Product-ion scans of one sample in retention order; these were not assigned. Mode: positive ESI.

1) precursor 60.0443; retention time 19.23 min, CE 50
42.0338	11
43.0178	317
60.0443	999

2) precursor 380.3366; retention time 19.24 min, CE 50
52.8079	908
80.7887	999
95.7140	984
105.7349	957

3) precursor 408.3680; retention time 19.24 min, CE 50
58.5038	909
63.4130	978
75.6898	904
80.7688	881
81.7818	854
85.0744	951
126.8507	954
264.6387	999
324.9326	840

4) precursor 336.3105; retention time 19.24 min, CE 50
51.0865	657
64.6399	651
69.2144	653
80.7809	667
81.1291	710
94.7907	999
114.4569	625
118.4457	649
186.8113	644
217.8837	689
221.5626	647

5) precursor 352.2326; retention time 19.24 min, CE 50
50.8856	804
70.4161	868
125.9908	784
293.5553	999

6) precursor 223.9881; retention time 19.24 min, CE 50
80.1166	999
113.0414	695
130.5084	919

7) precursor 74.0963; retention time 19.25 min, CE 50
46.0650	93
74.0963	999

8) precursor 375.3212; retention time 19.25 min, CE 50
52.7502	990
53.1063	895
61.8977	879
73.2078	908
121.6567	999
229.3598	966

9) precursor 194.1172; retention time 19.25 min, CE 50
66.0814	250
107.0492	280
135.0442	999
152.0180	254
176.8448	274
194.1178	736

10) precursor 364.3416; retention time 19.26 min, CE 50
53.7608	858
60.6479	999
135.8231	966
141.2909	900

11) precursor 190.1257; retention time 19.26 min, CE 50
66.4015	664
72.7170	635
135.5060	593
141.2081	619
190.1265	999

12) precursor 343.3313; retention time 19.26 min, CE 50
61.0014	737
66.4272	999
161.5538	886
177.2952	936
213.4996	863
275.2627	763

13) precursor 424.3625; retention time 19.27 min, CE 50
52.0796	889
103.0798	812
150.0931	791
211.7558	999

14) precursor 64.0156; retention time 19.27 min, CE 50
53.2141	734
57.3439	999

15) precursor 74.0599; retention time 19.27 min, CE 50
46.0651	999
74.0602	68

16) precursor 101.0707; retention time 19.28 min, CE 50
59.0603	999

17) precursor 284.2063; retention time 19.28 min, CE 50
70.8951	999
138.9037	967
203.8713	937

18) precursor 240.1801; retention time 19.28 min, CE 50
52.8977	769
62.0827	803
66.6287	908
76.3528	726
87.1628	850
91.6628	999
138.7662	785
150.5573	705

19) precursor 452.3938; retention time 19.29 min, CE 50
50.4446	897
53.1682	888
89.0604	999
242.9189	943
323.4949	838

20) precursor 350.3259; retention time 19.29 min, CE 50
51.2931	846
61.1850	904
64.2145	964
94.1003	795
149.7759	821
245.3317	930
252.9410	999
278.6653	856

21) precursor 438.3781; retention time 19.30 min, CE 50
58.8949	601
61.0600	608
89.0596	999
213.8917	595
274.9719	544

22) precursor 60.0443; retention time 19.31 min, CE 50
42.0338	13
43.0178	315
60.0443	999

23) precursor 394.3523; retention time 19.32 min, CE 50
106.9026	884
303.9160	999
378.3344	935

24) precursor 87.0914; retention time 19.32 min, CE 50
81.0104	820
87.0917	999

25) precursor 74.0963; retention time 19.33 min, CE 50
46.0651	105
74.0964	999

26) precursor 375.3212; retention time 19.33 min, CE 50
62.7840	891
75.2605	814
111.6555	999
140.1379	924

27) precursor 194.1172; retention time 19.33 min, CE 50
54.0696	188
107.0491	336
135.0435	999
161.0770	260
194.1177	407

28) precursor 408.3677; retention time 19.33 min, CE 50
53.6578	971
54.5321	939
69.3032	884
113.3223	959
139.2562	993
149.7442	867
281.9198	999

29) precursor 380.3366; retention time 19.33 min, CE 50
51.8228	999
57.3833	926
61.9181	869
100.3361	900
216.9569	859
355.6582	933

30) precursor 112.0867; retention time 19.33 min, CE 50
41.6051	874
44.4741	858
46.1363	765
94.9842	799
106.2040	999
106.6891	855

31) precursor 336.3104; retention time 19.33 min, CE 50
101.0444	847
122.7986	948
168.5036	871
174.0821	917
175.9487	999

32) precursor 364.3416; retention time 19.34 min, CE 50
93.6106	903
129.6561	930
136.6073	847
147.0175	900
266.0045	999

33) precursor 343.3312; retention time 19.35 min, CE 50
68.0038	855
84.3056	876
86.3643	838
86.4732	839
95.1077	812
100.7332	901
211.5195	939
224.6808	999

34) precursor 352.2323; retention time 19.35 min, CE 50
94.2332	999
96.2741	943
128.7811	840
131.5509	851
230.2036	957
336.8280	910

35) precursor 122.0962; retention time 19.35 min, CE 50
58.0793	79
122.0964	999

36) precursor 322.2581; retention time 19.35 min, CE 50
61.0142	819
64.0761	999
71.9505	735
87.0716	852
89.9882	769
100.9701	870
103.9242	772
108.9233	772
111.9996	795
112.1411	829
135.9412	734
143.0713	879
153.0802	829
153.9259	837
153.9716	720
166.9168	843
172.9721	742
174.1480	976
220.2448	949
225.7567	975
229.8514	731
230.1567	821
234.8077	763
243.1464	848
251.2336	783
278.9408	771
307.8512	833
316.0243	806

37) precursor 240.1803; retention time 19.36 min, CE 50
62.2245	877
69.6839	938
70.8026	999
98.2948	908

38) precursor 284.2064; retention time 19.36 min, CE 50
73.0458	999
146.5529	925
175.6630	932
198.3368	870
224.8935	920
236.9075	975

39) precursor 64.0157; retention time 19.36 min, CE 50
44.9068	999

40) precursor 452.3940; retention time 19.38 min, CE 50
62.0165	938
129.8755	885
199.8814	877
284.1262	999

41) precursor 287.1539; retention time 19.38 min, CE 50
65.9166	241
97.0050	459
111.0204	364
177.0678	999
180.0807	668
199.9039	280
242.1590	301

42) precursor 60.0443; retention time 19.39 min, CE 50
42.0337	12
43.0178	312
60.0443	999

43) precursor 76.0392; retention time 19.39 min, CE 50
49.0217	263
76.0394	999

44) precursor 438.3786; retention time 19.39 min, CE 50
52.9187	849
57.5432	860
89.3401	899
301.5986	960
381.6690	999

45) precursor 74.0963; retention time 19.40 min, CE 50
46.0651	100
74.0964	999

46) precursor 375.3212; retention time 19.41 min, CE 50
98.8556	999
128.3314	820
216.1048	930
323.1385	924

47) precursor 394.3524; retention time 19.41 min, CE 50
62.4294	763
77.5892	897
78.6967	769
81.8945	714
86.5640	913
94.5296	999
138.3591	865

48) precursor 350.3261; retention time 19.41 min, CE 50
53.0208	768
79.2289	902
98.7419	999
129.0010	932
252.2469	983

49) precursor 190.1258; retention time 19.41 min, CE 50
52.3591	817
104.5516	851
190.1262	999

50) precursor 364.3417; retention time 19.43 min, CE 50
60.8688	999
74.0900	808
211.5550	939

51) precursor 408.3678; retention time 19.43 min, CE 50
63.9221	835
222.9130	999
242.0624	960
347.0908	935

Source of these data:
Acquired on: Thermo Orbitrap Exploris 240
Run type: blank
Project: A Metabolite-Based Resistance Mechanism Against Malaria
